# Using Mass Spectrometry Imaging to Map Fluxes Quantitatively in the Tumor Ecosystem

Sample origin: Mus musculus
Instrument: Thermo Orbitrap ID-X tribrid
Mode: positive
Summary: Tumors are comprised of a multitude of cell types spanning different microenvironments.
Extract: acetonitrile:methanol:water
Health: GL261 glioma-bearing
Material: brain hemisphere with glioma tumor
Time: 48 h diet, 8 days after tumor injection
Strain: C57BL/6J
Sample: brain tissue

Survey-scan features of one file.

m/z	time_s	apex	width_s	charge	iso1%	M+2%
84.732	49	8.6e4	12	-	-	-
705.526	49	8.2e4	7	-	-	-
790.575	49	7.9e4	10	-	-	-
190.145	49	7.4e4	13	-	-	-
731.606	51	3.4e5	22	1	41	-
747.610	51	2.1e5	13	-	-	-
173.479	51	2.0e5	12	-	-	-
774.600	51	1.6e5	12	1	47	-
792.590	51	1.4e5	12	-	-	-
392.228	51	1.3e5	12	-	-	-
84.285	51	1.2e5	15	-	-	-
432.227	51	1.2e5	7	-	-	-
267.172	51	9.6e4	13	-	-	-
855.573	51	8.6e4	17	-	-	-
879.572	51	6.4e4	13	-	-	-
729.591	52	3.0e5	22	1	55	-
348.202	52	1.9e5	13	-	-	-
703.575	52	1.4e5	12	1	54	-
250.119	52	1.2e5	8	-	-	-
318.191	52	1.1e5	10	-	-	-
415.212	54	3.6e6	14	1	25	4
432.238	54	1.8e6	14	1	25	4
473.265	54	3.5e5	15	1	30	-
247.154	54	2.7e5	10	-	-	-
119.086	54	1.7e5	14	1	12	-
228.196	54	1.0e5	7	-	-	-
295.117	54	7.0e4	14	-	-	-
309.227	54	6.1e4	7	-	-	-
526.293	56	3.5e5	12	1	31	-
428.373	56	3.3e5	12	-	-	-
568.340	56	2.3e5	12	1	32	-
251.185	56	2.0e5	9	-	-	-
217.107	56	1.7e5	7	-	-	-
281.138	56	1.0e5	15	-	-	-
476.373	56	1.0e5	12	-	-	-
460.269	56	7.9e4	14	-	-	-
221.175	56	7.8e4	7	-	-	-
564.359	56	7.6e4	9	-	-	-
454.389	56	6.3e4	9	-	-	-
448.342	57	1.1e6	12	1	29	4
426.358	57	7.6e5	12	-	-	-
193.141	57	4.7e5	7	-	-	-
502.293	57	2.4e5	12	1	26	-
480.309	57	1.2e5	12	1	31	-
450.358	57	8.6e4	9	-	-	-
476.307	57	7.2e4	10	-	-	-
488.358	57	6.7e4	14	-	-	-
117.091	59	1.3e6	9	-	-	-
522.356	59	1.1e6	14	1	31	6
400.342	59	9.8e5	10	1	24	-
524.371	59	8.7e5	14	1	34	-
194.147	59	4.4e5	7	-	-	-
544.340	59	3.9e5	12	1	35	-
398.327	59	2.9e5	10	1	25	24
175.133	59	2.5e5	5	-	-	-
117.090	59	2.2e5	7	-	-	-
424.342	59	1.8e5	10	-	-	-
210.170	59	1.6e5	7	-	-	-
135.102	59	1.1e5	7	-	-	-
215.125	59	1.1e5	7	-	-	-
432.280	59	7.4e4	9	-	-	-
496.340	61	3.5e6	10	1	24	4
372.311	61	5.6e5	7	1	20	-
122.096	61	3.8e5	7	-	-	-
520.340	61	1.9e5	12	1	30	-
370.295	61	1.5e5	9	-	-	-
482.324	61	1.5e5	12	1	40	-
79.042	61	1.4e5	16	-	-	-
454.293	61	1.4e5	10	1	24	-
81.045	61	1.3e5	16	-	-	-
122.095	61	6.5e4	17	-	-	-
429.376	61	6.4e4	12	-	-	-
512.335	62	3.9e5	7	-	-	-
239.149	62	2.6e5	5	-	-	-
344.280	62	1.4e5	7	-	-	-
494.324	62	1.3e5	10	-	-	-
468.308	62	7.0e4	7	-	-	-
89.060	64	4.8e5	7	-	-	-
151.095	64	2.1e5	9	-	-	-
89.059	64	1.0e5	9	-	-	-
194.084	64	7.4e4	5	-	-	-
127.072	64	7.3e4	9	-	-	-
111.044	64	6.7e4	5	-	-	-
616.177	66	9.1e4	9	-	-	-
212.095	68	1.3e6	11	1	7	4
171.113	68	3.8e5	11	1	7	-
114.090	68	2.7e5	13	-	-	-
144.982	68	1.9e5	13	-	-	-
104.071	68	1.3e5	11	-	-	-
123.055	70	1.7e6	7	-	-	-
123.054	70	3.0e5	7	-	-	-
123.055	72	2.3e6	8	-	-	-
123.055	74	2.8e6	13	1	8	-
79.042	81	1.4e5	11	-	-	-
92.037	85	6.5e5	9	1	5	-
122.096	85	1.3e5	11	-	-	-
81.045	87	1.5e5	9	-	-	-
79.042	89	1.6e5	28	-	-	-
91.029	89	1.4e5	63	-	-	-
92.037	92	6.9e5	13	-	-	-
122.096	96	8.3e5	8	-	-	-
122.095	96	2.2e5	8	-	-	-
122.096	100	1.1e6	10	-	-	-
123.055	106	1.3e6	8	-	-	-
524.371	106	2.3e5	13	1	28	4
522.356	106	2.2e5	13	1	30	6
114.066	106	1.2e5	25	1	5	-
400.342	106	1.0e5	15	1	26	-
526.293	106	7.1e4	17	1	26	-
496.340	108	1.3e6	11	1	26	4
122.097	108	1.2e6	8	1	8	-
482.324	108	1.2e5	11	1	23	-
372.311	108	1.2e5	9	1	19	-
300.290	108	1.0e5	11	1	18	-
282.279	108	8.7e4	9	1	17	-
136.112	108	7.6e4	8	-	-	-
130.086	110	1.9e5	9	1	3	-
454.293	110	1.2e5	9	-	-	-
206.139	110	7.5e4	7	-	-	-
344.280	110	7.2e4	7	-	-	-
298.097	111	5.2e5	7	-	-	-
271.075	111	2.6e5	5	-	-	-
512.335	111	2.6e5	7	1	20	-
80.049	111	1.3e5	19	1	12	4
119.060	111	6.5e4	7	-	-	-
92.037	113	7.6e5	30	-	-	-
114.066	113	1.1e5	7	-	-	-
550.629	113	8.7e4	9	1	40	-
250.093	115	3.8e5	7	1	9	-
81.045	115	1.6e5	30	1	3	-
260.186	115	1.4e5	7	1	15	-
220.118	117	1.4e6	9	1	9	1
91.029	122	1.4e5	9	1	10	-
123.055	128	2.1e5	19	-	-	-
79.042	128	1.7e5	11	1	5	-
92.037	130	7.1e5	13	-	-	-
246.170	130	5.1e5	17	1	12	1
81.045	130	1.7e5	43	-	-	-
91.029	130	1.5e5	43	-	-	-
141.066	143	6.0e4	15	-	-	-
92.037	147	7.3e5	12	1	5	-
136.061	149	6.9e5	17	-	-	-
214.253	149	8.1e4	34	-	-	-
268.099	152	1.3e6	8	1	24	-
79.042	152	1.8e5	36	-	-	-
136.062	154	3.3e6	11	-	-	-
232.154	154	2.5e6	15	1	12	1
201.039	154	2.7e5	9	1	11	-
173.477	154	7.3e4	11	-	-	-
155.034	154	7.2e4	17	-	-	-
270.111	154	6.6e4	15	-	-	-
268.097	158	4.5e5	17	-	-	-
269.101	158	3.9e5	17	1	11	-
268.104	160	2.0e7	17	1	11	-
136.062	160	4.6e6	7	1	4	-
92.037	160	7.7e5	28	-	-	-
479.192	160	1.5e5	17	1	21	-
173.478	160	1.3e5	9	-	-	-
67.025	160	7.8e4	17	-	-	-
372.078	160	6.6e4	17	-	-	-
137.059	160	6.6e4	13	-	-	-
114.066	163	3.8e5	11	-	-	-
114.065	163	7.0e4	9	-	-	-
114.066	167	9.4e5	8	1	3	-
114.066	173	1.1e6	9	1	2	-
361.366	173	2.3e5	41	-	-	-
333.328	175	1.1e5	9	-	-	-
114.065	177	1.8e5	11	-	-	-
360.356	177	7.7e4	26	1	27	-
114.065	179	1.2e5	8	-	-	-
360.362	180	9.1e5	41	-	-	-
92.037	180	8.3e5	15	1	5	-
114.066	180	6.8e5	8	-	-	-
137.045	180	2.6e5	8	-	-	-
79.042	180	2.0e5	41	1	4	-
122.096	180	1.7e5	109	1	9	-
91.029	180	1.6e5	93	-	-	-
332.331	182	6.3e6	48	1	25	3
166.072	182	1.2e5	15	1	7	-
144.982	182	8.0e4	32	-	-	-
81.045	188	1.9e5	77	-	-	-
137.045	190	3.8e6	7	1	10	-
218.135	192	1.2e5	11	1	12	-
241.155	193	9.3e4	60	1	17	-
218.139	195	1.6e6	20	1	10	-
137.044	195	1.6e6	7	-	-	-
137.043	195	2.4e5	7	-	-	-
273.084	197	1.2e5	13	1	15	-
137.046	199	9.3e6	9	1	6	-
92.036	199	1.7e5	30	-	-	-
159.028	199	1.5e5	17	1	6	-
138.043	199	1.1e5	17	-	-	-
173.478	199	6.6e4	13	-	-	-
138.047	203	7.6e4	18	-	-	-
305.298	205	1.5e5	7	-	-	-
189.087	205	6.2e4	9	-	-	-
333.328	206	1.4e5	19	-	-	-
92.037	212	7.9e5	13	-	-	-
189.087	212	7.1e4	9	-	-	-
439.353	214	6.4e4	45	1	35	-
